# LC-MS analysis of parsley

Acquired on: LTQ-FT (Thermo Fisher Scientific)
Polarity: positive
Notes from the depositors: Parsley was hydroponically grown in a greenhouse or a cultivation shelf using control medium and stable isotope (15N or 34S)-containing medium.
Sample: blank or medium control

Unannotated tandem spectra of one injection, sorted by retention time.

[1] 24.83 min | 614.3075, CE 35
595.6309/100%, 596.8549/51%, 570.4690/28%, 567.9278/24%, 586.7111/19%, 573.7861/8%, 586.0456/7%, 572.8824/7%, 549.9217/6%

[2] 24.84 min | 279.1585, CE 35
204.9264/100%, 237.9057/65%, 149.0481/33%, 166.9965/18%, 260.8968/16%, 237.2712/9%, 255.9719/5%, 264.1627/3%, 267.2152/2%, 207.1886/2%

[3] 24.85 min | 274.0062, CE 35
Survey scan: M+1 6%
232.8571/100%, 251.0072/32%, 149.0359/15%, 249.8143/11%, 228.0146/11%, 133.0468/8%, 191.0430/8%, 201.9039/6%, 203.1889/5%, 243.8449/5%

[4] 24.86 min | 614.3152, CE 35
431.0903/100%, 596.7527/81%, 585.8915/67%, 389.9125/31%, 604.9406/26%, 595.3717/18%, 525.2684/15%, 567.5784/12%

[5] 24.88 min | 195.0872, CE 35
138.0425/100%, 176.9192/36%, 89.0396/6%, 133.0635/5%, 151.0369/4%, 110.0863/4%, 153.9088/3%, 162.9979/3%

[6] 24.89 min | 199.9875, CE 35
158.8425/100%, 182.0197/4%, 111.0286/3%, 181.0401/2%

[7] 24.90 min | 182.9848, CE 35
141.9812/100%, 165.0669/2%

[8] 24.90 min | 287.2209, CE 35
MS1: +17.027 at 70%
269.1255/100%, 245.9666/64%, 224.8882/43%, 271.0779/37%, 246.9439/27%, 187.0544/23%, 157.0482/18%, 199.0999/16%, 161.1701/15%, 149.0748/14%

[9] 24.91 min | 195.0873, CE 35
138.0444/100%, 176.8733/33%, 151.1272/5%, 88.8787/4%, 132.9986/4%, 110.0774/3%, 162.9838/3%, 154.0612/2%

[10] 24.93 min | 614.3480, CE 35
595.9954/100%, 572.8610/73%, 593.9821/56%, 568.1671/32%, 586.0445/30%, 597.1367/28%, 266.1731/23%, 560.8654/23%, 593.3651/16%, 534.1667/16%

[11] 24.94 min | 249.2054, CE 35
173.0467/100%, 114.9076/45%, 231.0175/33%, 116.9293/16%, 207.7832/9%, 174.9922/7%, 193.0586/7%, 100.9926/5%, 220.9874/5%, 225.9854/4%

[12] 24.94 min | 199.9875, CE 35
158.8698/100%, 182.1262/4%

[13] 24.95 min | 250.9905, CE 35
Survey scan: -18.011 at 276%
233.0245/100%, 209.9722/65%, 208.9491/46%, 234.9237/28%, 174.9586/20%, 228.0101/17%, 226.8506/16%, 234.0089/13%, 136.0083/13%, 222.8540/10%

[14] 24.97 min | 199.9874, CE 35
158.8216/100%, 182.0530/4%, 111.1056/2%, 82.9622/2%

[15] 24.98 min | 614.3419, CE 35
606.5405/100%, 571.7530/92%, 579.0192/70%, 567.8007/56%, 572.6351/43%, 286.8521/38%, 596.6880/33%, 569.2242/33%, 595.9045/32%, 558.0155/22%

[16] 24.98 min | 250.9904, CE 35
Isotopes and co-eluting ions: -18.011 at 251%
232.9897/100%, 210.0747/67%, 209.0244/39%, 174.9560/15%, 235.0607/14%, 228.0447/11%, 116.9759/10%, 226.8460/7%, 180.0080/7%, 136.1196/7%

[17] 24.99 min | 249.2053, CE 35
173.0867/100%, 114.9515/35%, 207.8925/11%, 231.0485/11%, 193.1414/10%, 116.9989/10%, 174.9507/9%, 100.9426/6%, 203.0815/4%, 132.9550/3%

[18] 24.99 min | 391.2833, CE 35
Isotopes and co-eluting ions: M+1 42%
148.9885/100%, 150.0915/69%, 166.9463/62%, 280.0014/39%, 168.0810/36%, 373.8925/29%, 279.1304/20%, 346.1599/15%, 382.9590/11%, 350.9758/11%

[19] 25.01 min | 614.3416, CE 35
596.0029/100%, 591.5681/53%, 575.6179/41%, 572.8535/38%, 593.8575/25%, 315.7752/17%, 578.8702/16%, 507.7670/12%, 393.7773/10%, 567.5655/10%

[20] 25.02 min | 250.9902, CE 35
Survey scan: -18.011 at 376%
232.9299/100%, 209.9125/63%, 208.9165/58%, 174.8298/27%, 227.7977/23%, 235.0272/16%, 226.8194/10%, 180.0992/9%, 136.1566/8%, 234.2719/6%

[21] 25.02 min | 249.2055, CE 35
172.9566/100%, 114.9648/35%, 230.9210/15%, 116.8683/11%, 174.9927/9%, 207.8802/7%, 193.1416/6%, 101.0115/6%, 221.1393/4%, 133.0074/3%

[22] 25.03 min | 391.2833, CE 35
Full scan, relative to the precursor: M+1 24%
149.0327/100%, 150.0513/56%, 280.1612/43%, 374.2134/25%, 167.0593/22%, 346.0411/17%, 350.7864/9%, 349.7636/9%, 301.0632/7%, 285.7392/7%

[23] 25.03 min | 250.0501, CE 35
208.9949/100%, 226.9658/22%, 231.9146/12%, 233.9348/9%, 172.9854/6%, 173.9867/5%, 114.9494/3%, 180.0556/3%, 193.0736/3%, 136.1104/2%

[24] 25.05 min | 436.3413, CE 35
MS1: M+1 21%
391.0703/100%, 390.4199/21%, 417.8672/10%, 149.0885/4%, 418.8046/2%, 394.0693/2%

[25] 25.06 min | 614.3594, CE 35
596.2753/100%, 597.3580/42%, 570.8868/41%, 588.8633/28%, 572.4453/21%, 569.8594/17%, 534.1549/13%, 524.9503/11%, 567.1884/10%, 283.2053/10%

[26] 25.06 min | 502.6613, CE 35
456.9528/100%, 485.3940/61%, 492.8800/46%, 484.6831/38%, 456.0298/29%, 483.8016/21%, 489.2449/18%, 458.7252/17%, 344.9734/16%, 461.0984/12%

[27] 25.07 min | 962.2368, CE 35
916.0969/100%, 926.7269/53%, 945.5079/51%, 937.4168/47%, 931.7690/47%, 920.2928/33%, 909.0440/17%

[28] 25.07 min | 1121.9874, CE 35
990.1650/100%, 890.1683/59%, 878.2845/40%, 778.1465/20%, 991.2279/18%, 667.1735/8%, 765.7447/7%, 767.3215/7%, 666.0707/6%, 678.2225/6%

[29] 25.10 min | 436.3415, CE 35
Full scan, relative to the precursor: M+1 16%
391.1324/100%, 390.4344/12%, 418.4571/6%, 148.9833/5%, 260.1527/4%, 413.4699/3%, 393.1133/3%, 295.2458/2%, 394.9928/2%

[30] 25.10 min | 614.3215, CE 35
595.6275/100%, 572.8644/74%, 589.7980/37%, 437.1641/26%, 578.3702/25%, 280.3043/25%, 573.7259/23%, 577.6332/15%, 596.6671/12%, 257.1556/8%

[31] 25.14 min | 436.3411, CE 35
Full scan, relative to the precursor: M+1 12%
391.0760/100%, 417.8429/6%, 394.9808/3%, 278.8787/2%, 149.1105/2%

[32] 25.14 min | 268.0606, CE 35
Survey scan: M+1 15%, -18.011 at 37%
212.0263/100%, 250.1409/18%, 226.8314/18%, 252.1959/6%, 252.9798/4%, 184.1902/3%, 248.8904/2%

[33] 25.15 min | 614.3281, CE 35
572.7101/100%, 595.5436/99%, 577.8841/64%, 526.5825/56%, 433.4698/47%, 597.6537/42%, 571.0834/40%, 586.4287/28%, 568.1086/27%, 596.2458/25%

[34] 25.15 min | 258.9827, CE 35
217.9815/100%, 241.1691/8%, 240.2606/3%, 184.8878/3%, 231.1272/2%, 173.8531/2%

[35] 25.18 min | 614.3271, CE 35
596.0106/100%, 585.8873/39%, 570.8814/27%, 596.6877/25%, 569.1534/25%, 588.8472/17%, 534.0515/16%, 478.6742/12%, 598.6414/9%, 521.3217/9%

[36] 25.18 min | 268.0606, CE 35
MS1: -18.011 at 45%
212.1152/100%, 249.9393/30%, 227.0134/18%, 252.1365/11%, 245.0624/6%, 231.9886/3%, 169.8891/3%

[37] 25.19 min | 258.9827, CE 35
218.0123/100%, 241.0904/8%, 185.0839/5%, 213.0814/3%, 231.2325/3%, 242.8808/2%

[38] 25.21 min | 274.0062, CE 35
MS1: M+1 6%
232.9252/100%, 256.2975/27%, 250.9136/14%, 163.0474/11%, 230.0288/10%, 203.2196/9%, 179.1576/7%, 191.0888/6%, 257.1379/5%, 258.2054/5%

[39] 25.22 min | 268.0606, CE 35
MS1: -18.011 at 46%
212.1623/100%, 249.9262/24%, 227.0076/15%, 244.9238/9%, 252.1467/5%, 252.9848/3%, 223.9306/3%, 166.0225/2%, 191.1976/2%

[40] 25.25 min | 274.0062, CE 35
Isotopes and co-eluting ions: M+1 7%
233.0576/100%, 255.9220/80%, 255.1022/71%, 257.1042/26%, 177.9908/10%, 163.1662/9%, 216.2715/9%, 217.2443/9%, 124.1510/7%, 199.2079/7%

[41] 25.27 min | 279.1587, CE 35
204.8492/100%, 237.8940/54%, 148.9948/28%, 167.0566/20%, 260.9370/14%, 237.1766/6%, 236.1154/3%, 233.1439/3%, 206.7816/2%

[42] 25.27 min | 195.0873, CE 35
138.0587/100%, 176.9225/36%, 151.1092/5%, 133.1185/4%, 88.9058/4%, 110.0937/4%, 163.1305/2%, 153.9855/2%

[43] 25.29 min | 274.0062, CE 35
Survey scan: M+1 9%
233.0013/100%, 256.1654/84%, 255.1667/32%, 188.1924/18%, 250.7972/16%, 201.1612/10%, 122.0335/9%, 147.0489/8%, 257.1608/8%, 149.1133/7%

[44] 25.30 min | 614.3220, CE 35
595.9768/100%, 567.9383/66%, 521.2523/63%, 572.5564/60%, 568.8629/55%, 543.0514/46%, 387.3376/43%, 570.7278/41%, 596.8867/31%, 489.1332/19%

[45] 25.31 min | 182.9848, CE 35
141.8618/100%

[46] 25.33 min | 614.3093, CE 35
596.0624/100%, 554.6727/74%, 568.1785/52%, 590.9018/45%, 552.4117/45%, 487.3061/43%, 396.8868/41%, 305.0223/31%, 596.8112/26%, 462.0662/22%

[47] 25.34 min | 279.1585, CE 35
204.8472/100%, 237.9833/54%, 149.0864/33%, 260.9694/26%, 167.0101/22%, 255.7524/5%, 233.1041/4%, 273.0776/3%, 254.8591/2%, 251.0531/2%

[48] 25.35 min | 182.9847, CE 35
141.8712/100%

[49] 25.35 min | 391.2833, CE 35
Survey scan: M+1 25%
149.0375/100%, 279.9572/44%, 150.0925/38%, 374.1664/25%, 168.0409/24%, 167.0387/15%, 346.1249/9%, 351.2104/9%, 349.0159/9%, 374.9445/8%

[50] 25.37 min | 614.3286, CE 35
595.7110/100%, 568.8963/57%, 526.7686/37%, 544.8494/36%, 561.0754/31%, 567.3633/24%, 572.3013/21%, 588.8992/19%, 597.0135/19%, 574.5258/16%

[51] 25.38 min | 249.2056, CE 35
172.9727/100%, 114.9083/40%, 231.0462/21%, 116.9927/12%, 207.9911/9%, 100.9047/6%, 174.9877/5%, 203.1539/5%, 221.0770/5%, 132.9917/3%

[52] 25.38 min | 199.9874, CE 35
158.9235/100%, 182.0535/4%

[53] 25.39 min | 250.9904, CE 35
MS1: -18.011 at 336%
232.9771/100%, 209.9971/72%, 208.9003/69%, 234.9804/24%, 174.9235/20%, 227.9381/13%, 226.9697/11%, 180.0673/8%, 136.0630/6%, 233.9599/5%

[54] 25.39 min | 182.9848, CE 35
141.8816/100%

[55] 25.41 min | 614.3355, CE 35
578.0865/100%, 596.5975/68%, 585.7211/43%, 355.2716/40%, 599.2542/38%, 582.5565/36%, 567.9257/35%, 492.5244/31%, 570.0014/30%, 595.6488/19%

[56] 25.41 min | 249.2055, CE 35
173.1301/100%, 114.9260/37%, 230.9489/21%, 116.9521/9%, 207.7825/9%, 203.1162/9%, 174.9845/7%, 193.0570/3%, 208.7637/3%, 160.8829/2%

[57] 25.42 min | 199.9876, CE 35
158.9505/100%, 182.0448/3%, 111.0571/2%

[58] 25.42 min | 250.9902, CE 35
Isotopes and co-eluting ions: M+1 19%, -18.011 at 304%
232.9501/100%, 209.9451/82%, 208.9261/55%, 175.0188/23%, 227.9010/19%, 226.8915/16%, 181.0412/12%, 136.0447/10%, 235.1169/10%, 98.9504/9%

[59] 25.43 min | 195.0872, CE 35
138.0184/100%, 177.0126/42%, 89.0362/5%, 151.0802/4%, 133.0296/4%, 110.0371/3%, 153.9316/3%, 149.1136/2%, 163.0733/2%, 153.1989/2%

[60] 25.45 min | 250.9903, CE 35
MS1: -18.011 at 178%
232.9378/100%, 210.0449/79%, 209.0004/58%, 174.8709/18%, 235.0099/16%, 228.0024/13%, 226.9828/11%, 223.1408/6%, 180.0740/6%, 116.9399/6%

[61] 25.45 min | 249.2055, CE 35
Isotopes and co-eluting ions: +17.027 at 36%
173.0513/100%, 114.9636/24%, 117.0331/17%, 231.0201/16%, 174.9212/10%, 208.0462/9%, 193.0337/9%, 191.0844/7%, 221.2327/7%, 203.1046/6%

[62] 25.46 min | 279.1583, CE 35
204.9102/100%, 237.8984/76%, 149.0732/28%, 261.0515/26%, 166.9180/25%, 255.2619/5%, 255.9535/4%, 222.7929/3%, 253.0684/3%

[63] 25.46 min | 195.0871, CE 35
137.9848/100%, 176.8706/30%, 151.0146/6%, 133.0556/5%, 89.0053/5%, 110.1502/4%, 163.1334/3%

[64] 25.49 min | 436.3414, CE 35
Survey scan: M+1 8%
391.0550/100%, 394.6878/4%, 149.1479/4%, 419.0031/3%, 278.9131/3%, 166.9740/2%

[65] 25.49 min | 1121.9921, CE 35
990.0938/100%, 890.1807/22%, 878.2971/20%, 778.1265/12%, 991.1118/12%, 890.9454/6%, 779.2643/5%, 879.0890/4%, 662.7382/4%, 567.0930/4%

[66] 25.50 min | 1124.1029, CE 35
992.3455/100%, 890.8711/41%, 760.1155/41%, 778.1624/41%, 859.3442/40%, 892.3268/37%, 568.9912/22%, 1105.5526/18%

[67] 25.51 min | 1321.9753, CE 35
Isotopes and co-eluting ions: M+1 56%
1190.1968/100%, 1090.0765/52%, 990.2625/37%, 978.2178/28%, 878.0200/25%, 1078.1429/18%, 766.7417/10%, 666.5270/8%, 966.2212/7%, 967.0094/6%

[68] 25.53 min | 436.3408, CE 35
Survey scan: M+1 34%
391.2331/100%, 418.0880/7%, 149.0014/6%, 419.2576/5%, 356.9725/3%

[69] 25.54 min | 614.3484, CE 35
606.0137/100%, 594.0683/75%, 560.1417/51%, 591.4187/36%, 594.9796/34%, 529.0200/33%, 588.0952/31%, 509.5486/28%, 560.9769/20%, 567.8215/14%

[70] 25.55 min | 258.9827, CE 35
217.9517/100%, 241.0357/5%

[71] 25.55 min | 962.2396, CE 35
793.4118/100%, 915.5129/54%, 923.7562/50%, 847.8318/27%, 902.7081/11%, 932.4368/10%, 901.4935/8%

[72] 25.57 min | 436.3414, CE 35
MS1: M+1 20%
390.9665/100%, 148.9964/4%, 278.8105/4%, 418.3322/3%, 406.7766/3%, 394.8236/3%, 395.9954/2%

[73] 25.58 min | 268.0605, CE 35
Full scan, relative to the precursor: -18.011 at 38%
212.1011/100%, 250.0211/16%, 226.9796/14%, 252.2182/8%, 244.7606/6%, 184.0454/4%

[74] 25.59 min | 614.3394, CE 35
595.5981/100%, 596.8397/87%, 568.2601/85%, 561.8986/82%, 605.6100/62%, 332.9813/56%, 557.3619/19%, 576.8542/18%, 569.6312/18%, 551.9131/17%

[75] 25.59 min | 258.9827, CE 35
217.9814/100%, 241.2288/7%

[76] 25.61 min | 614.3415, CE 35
572.5980/100%, 582.4059/97%, 588.9160/90%, 519.7754/86%, 568.1497/82%, 596.7717/53%, 570.9001/48%, 569.1786/37%, 595.7618/28%, 287.6985/22%

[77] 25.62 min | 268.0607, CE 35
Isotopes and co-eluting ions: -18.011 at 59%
212.0440/100%, 250.0492/21%, 226.9582/19%, 252.2330/12%, 253.1002/2%

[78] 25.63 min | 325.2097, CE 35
269.1965/100%, 268.1423/56%, 213.2069/4%, 212.0826/3%, 307.1279/2%

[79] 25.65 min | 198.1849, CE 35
96.9685/100%, 83.0304/98%, 106.9440/50%, 94.9828/47%, 121.1062/46%, 81.0695/44%, 69.0623/44%, 156.9480/42%, 111.0178/40%, 99.9394/40%

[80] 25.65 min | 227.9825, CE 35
186.9511/100%, 210.0375/6%

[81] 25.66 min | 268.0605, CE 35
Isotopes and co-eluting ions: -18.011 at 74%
212.0497/100%, 249.9071/35%, 226.8949/30%, 252.2253/8%, 253.1100/7%, 223.9905/4%, 244.8497/4%, 197.1562/2%, 120.9000/2%

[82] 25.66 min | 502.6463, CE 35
484.9951/100%, 461.9408/48%, 485.6961/20%, 459.0667/17%, 456.8152/16%, 268.8116/12%, 456.1078/10%, 484.1261/9%, 281.0613/8%, 445.1059/7%

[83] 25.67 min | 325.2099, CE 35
269.2731/100%, 268.1584/39%, 213.2129/4%, 307.2421/2%, 212.1813/2%

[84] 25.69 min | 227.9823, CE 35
186.9140/100%, 210.0529/4%

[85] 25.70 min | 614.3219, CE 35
596.6111/100%, 595.6668/63%, 542.8023/36%, 570.7550/34%, 483.9802/33%, 567.9458/29%, 579.2205/23%, 584.2574/22%, 359.3151/19%, 470.1177/18%

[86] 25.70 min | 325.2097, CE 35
269.1429/100%, 268.2081/38%, 212.2478/3%, 213.2405/2%

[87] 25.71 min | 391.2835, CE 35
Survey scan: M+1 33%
149.0142/100%, 150.0283/58%, 280.1827/34%, 166.9095/30%, 373.1198/25%, 351.0737/23%, 374.0774/21%, 347.2686/19%, 375.0800/19%, 302.9049/18%

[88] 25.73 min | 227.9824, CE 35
186.9491/100%, 209.9075/6%

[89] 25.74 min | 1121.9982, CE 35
990.1858/100%, 890.1902/58%, 878.3176/22%, 991.1649/17%, 778.1439/13%, 666.3924/5%, 879.3640/5%, 566.1951/5%, 555.0339/5%, 970.2836/4%

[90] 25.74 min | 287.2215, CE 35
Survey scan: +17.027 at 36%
270.8898/100%, 246.0394/93%, 224.9757/51%, 272.1616/32%, 222.8999/24%, 165.1508/22%, 199.0119/19%, 257.7961/18%, 272.7979/18%, 124.9552/15%

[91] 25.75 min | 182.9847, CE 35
141.8800/100%, 159.8277/2%

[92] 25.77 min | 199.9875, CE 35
158.9537/100%, 182.0647/3%

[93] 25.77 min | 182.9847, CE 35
141.8906/100%

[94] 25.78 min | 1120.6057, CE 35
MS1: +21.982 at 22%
1101.8447/100%, 654.0281/77%, 555.9767/32%

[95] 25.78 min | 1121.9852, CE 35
990.1804/100%, 890.1927/54%, 878.2119/32%, 778.1648/20%, 991.3420/10%, 678.0486/9%, 879.2869/8%, 766.1654/7%, 969.9723/6%, 1008.2872/5%

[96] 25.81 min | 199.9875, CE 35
158.9408/100%, 182.0230/3%, 111.0635/2%

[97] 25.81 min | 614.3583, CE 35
595.8646/100%, 568.1187/40%, 585.1392/38%, 307.7148/34%, 577.9952/32%, 578.8991/21%, 568.8154/17%, 542.2565/16%, 591.9340/14%, 596.8105/13%

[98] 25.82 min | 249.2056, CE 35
173.1629/100%, 115.0743/31%, 230.9399/26%, 116.9945/19%, 203.0879/13%, 174.9608/9%, 193.1164/7%, 220.9552/5%, 207.2032/5%, 209.0248/4%

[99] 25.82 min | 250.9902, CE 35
232.9340/100%, 208.9966/62%, 210.0523/56%, 226.8018/21%, 235.0372/15%, 175.0166/15%, 227.8158/13%, 136.1373/12%, 174.0218/6%, 117.0715/5%

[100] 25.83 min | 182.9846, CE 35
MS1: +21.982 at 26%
141.8888/100%
